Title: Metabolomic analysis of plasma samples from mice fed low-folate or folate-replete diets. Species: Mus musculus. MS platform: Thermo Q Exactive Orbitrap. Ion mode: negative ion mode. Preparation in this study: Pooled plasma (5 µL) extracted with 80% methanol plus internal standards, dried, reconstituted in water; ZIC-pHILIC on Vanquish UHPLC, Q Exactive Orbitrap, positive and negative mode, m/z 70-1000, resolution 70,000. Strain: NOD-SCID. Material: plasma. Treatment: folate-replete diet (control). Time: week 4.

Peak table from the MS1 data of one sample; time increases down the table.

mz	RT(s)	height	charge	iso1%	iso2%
108.902	525	1.0e5	-	-	-
116.035	525	1.0e5	-	-	-
840.537	525	9.4e4	-	-	-
310.903	525	9.2e4	-	-	-
822.567	525	8.1e4	-	-	-
323.001	525	7.9e4	-	-	-
110.899	525	7.6e4	-	-	-
236.077	525	5.9e4	-	-	-
166.051	525	5.5e4	-	-	-
275.000	527	2.5e5	-	-	-
233.044	527	1.9e5	-	-	-
143.072	527	1.1e5	-	-	-
253.218	527	7.0e4	-	-	-
468.154	527	6.8e4	-	-	-
161.843	527	6.5e4	-	-	-
659.132	527	5.3e4	-	-	-
152.036	527	4.7e4	-	-	-
217.019	528	3.5e5	-	-	-
217.021	528	3.1e5	-	-	-
403.083	528	2.8e5	1	32	33
117.019	528	2.8e5	-	-	-
88.004	528	1.5e5	-	-	-
275.054	528	1.5e5	-	-	-
216.945	528	1.1e5	-	-	-
157.051	528	1.1e5	-	-	-
995.131	528	1.1e5	-	-	-
276.997	528	8.4e4	-	-	-
241.029	528	7.9e4	-	-	-
173.082	528	6.6e4	-	-	-
137.025	528	6.3e4	-	-	-
144.067	528	4.8e4	-	-	-
83.025	528	4.1e4	-	-	-
71.014	529	4.5e5	-	-	-
134.895	529	3.0e5	-	-	-
425.065	529	3.0e5	1	22	36
308.099	529	2.8e5	-	-	-
211.974	529	1.8e5	-	-	-
82.954	529	1.6e5	-	-	-
213.972	529	1.6e5	-	-	-
142.051	529	1.4e5	-	-	-
136.892	529	1.4e5	-	-	-
217.114	529	1.1e5	-	-	-
159.067	529	1.1e5	-	-	-
424.068	529	1.0e5	-	-	-
102.020	529	7.1e4	-	-	-
106.041	529	6.6e4	-	-	-
189.077	529	4.5e4	-	-	-
109.041	529	3.9e4	-	-	-
215.019	530	4.1e5	-	-	-
80.965	530	3.7e5	-	-	-
160.842	530	2.9e5	-	-	-
162.839	530	2.9e5	-	-	-
258.982	530	2.7e5	-	-	-
260.981	530	2.2e5	-	-	-
80.917	530	1.5e5	-	-	-
105.019	530	1.4e5	-	-	-
217.016	530	1.3e5	-	-	-
794.534	530	1.0e5	-	-	-
164.836	530	9.6e4	-	-	-
84.951	530	7.0e4	-	-	-
483.023	530	6.7e4	-	-	-
303.234	530	6.1e4	-	-	-
887.563	530	5.9e4	-	-	-
841.540	530	5.7e4	-	-	-
294.014	530	5.6e4	-	-	-
170.119	530	4.2e4	-	-	-
138.860	531	3.5e5	-	-	-
215.069	531	1.0e5	-	-	-
255.913	531	9.4e4	-	-	-
347.076	531	9.3e4	-	-	-
175.997	531	8.8e4	-	-	-
295.056	531	7.0e4	-	-	-
84.009	531	4.2e4	-	-	-
195.811	532	3.4e5	-	-	-
199.805	532	2.4e5	-	-	-
74.025	532	2.3e5	-	-	-
253.915	532	1.7e5	-	-	-
322.083	532	1.5e5	-	-	-
251.918	532	1.2e5	-	-	-
103.999	532	9.7e4	-	-	-
311.111	532	8.7e4	-	-	-
201.802	532	8.6e4	-	-	-
83.014	532	8.3e4	-	-	-
135.045	532	3.9e4	-	-	-
370.114	533	1.2e5	-	-	-
305.104	533	1.2e5	-	-	-
176.010	533	9.6e4	-	-	-
378.074	533	7.9e4	-	-	-
352.028	533	5.0e4	-	-	-
378.086	533	4.2e4	-	-	-
214.018	535	1.0e5	-	-	-
72.009	535	6.9e4	-	-	-
215.812	535	5.4e4	-	-	-
251.953	535	5.4e4	-	-	-
176.818	535	5.0e4	-	-	-
74.994	535	4.8e4	-	-	-
427.127	535	4.4e4	-	-	-
177.041	536	1.6e5	-	-	-
367.137	536	8.6e4	-	-	-
397.080	536	7.7e4	-	-	-
136.052	536	7.4e4	-	-	-
324.083	536	7.2e4	-	-	-
894.591	536	7.1e4	-	-	-
110.025	536	6.1e4	-	-	-
166.039	536	5.9e4	-	-	-
384.120	536	5.7e4	-	-	-
481.100	536	4.5e4	-	-	-
197.022	537	4.7e5	-	-	-
298.115	537	4.4e5	1	15	-
212.021	537	2.5e5	-	-	-
162.077	537	1.6e5	-	-	-
110.072	537	1.2e5	-	-	-
161.009	537	1.1e5	-	-	-
190.018	537	8.5e4	-	-	-
152.996	537	7.6e4	-	-	-
118.080	537	6.8e4	-	-	-
253.950	537	5.8e4	-	-	-
185.082	537	5.8e4	-	-	-
396.096	537	5.6e4	-	-	-
122.086	537	5.3e4	-	-	-
250.146	537	4.6e4	-	-	-
872.605	537	4.2e4	-	-	-
141.092	537	3.7e4	-	-	-
159.030	537	3.6e4	-	-	-
387.166	538	3.6e5	-	-	-
188.021	538	2.6e5	-	-	-
334.126	538	2.4e5	-	-	-
137.036	538	1.5e5	-	-	-
226.049	538	1.2e5	-	-	-
411.166	538	9.8e4	-	-	-
223.029	538	9.3e4	-	-	-
221.032	538	8.0e4	-	-	-
152.044	538	6.5e4	-	-	-
316.125	538	4.6e4	-	-	-
284.268	538	4.4e4	-	-	-
93.046	538	3.5e4	-	-	-
283.114	539	2.2e5	-	-	-
316.116	539	2.0e5	-	-	-
155.059	539	1.8e5	-	-	-
343.138	539	1.3e5	-	-	-
427.073	539	8.9e4	-	-	-
331.114	539	6.0e4	-	-	-
118.041	539	5.1e4	-	-	-
154.113	539	4.3e4	-	-	-
439.149	540	3.4e5	1	22	-
379.070	540	2.7e5	-	-	-
328.117	540	1.6e5	-	-	-
112.052	540	1.1e5	-	-	-
212.066	540	1.0e5	-	-	-
196.073	540	7.4e4	-	-	-
299.026	540	5.9e4	-	-	-
887.720	540	4.7e4	-	-	-
288.121	540	4.3e4	-	-	-
392.106	540	4.1e4	-	-	-
154.013	540	4.0e4	-	-	-
92.048	542	3.6e5	-	-	-
162.070	542	2.8e5	-	-	-
352.094	542	2.6e5	-	-	-
367.126	542	1.7e5	-	-	-
385.117	542	1.6e5	-	-	-
341.151	542	1.5e5	-	-	-
224.066	542	8.7e4	-	-	-
91.778	542	6.2e4	-	-	-
78.959	542	6.0e4	-	-	-
367.069	542	5.5e4	-	-	-
335.130	542	4.4e4	-	-	-
184.062	542	4.1e4	-	-	-
310.115	543	1.7e5	-	-	-
340.126	543	4.8e4	-	-	-
214.966	543	4.0e4	-	-	-
83.014	544	1.7e5	-	-	-
520.158	544	6.5e4	-	-	-
217.812	544	5.2e4	-	-	-
294.180	544	5.0e4	-	-	-
128.973	544	4.5e4	-	-	-
463.094	545	2.1e5	-	-	-
141.017	545	1.5e5	-	-	-
268.104	545	8.4e4	-	-	-
187.062	545	7.2e4	-	-	-
843.565	545	7.1e4	-	-	-
261.060	545	7.0e4	-	-	-
221.012	545	6.9e4	-	-	-
125.018	545	6.4e4	-	-	-
462.097	545	6.2e4	-	-	-
217.808	545	4.5e4	-	-	-
155.108	545	4.2e4	-	-	-
215.025	546	4.4e5	-	-	-
220.808	546	1.2e5	-	-	-
218.811	546	9.8e4	-	-	-
185.056	546	9.5e4	-	-	-
390.145	546	8.1e4	-	-	-
215.067	546	8.1e4	-	-	-
867.564	546	6.8e4	-	-	-
116.973	546	6.5e4	-	-	-
185.155	546	5.0e4	-	-	-
199.098	546	4.6e4	-	-	-
176.044	547	2.4e5	-	-	-
176.826	547	2.2e5	-	-	-
75.009	547	1.8e5	-	-	-
72.993	547	1.2e5	-	-	-
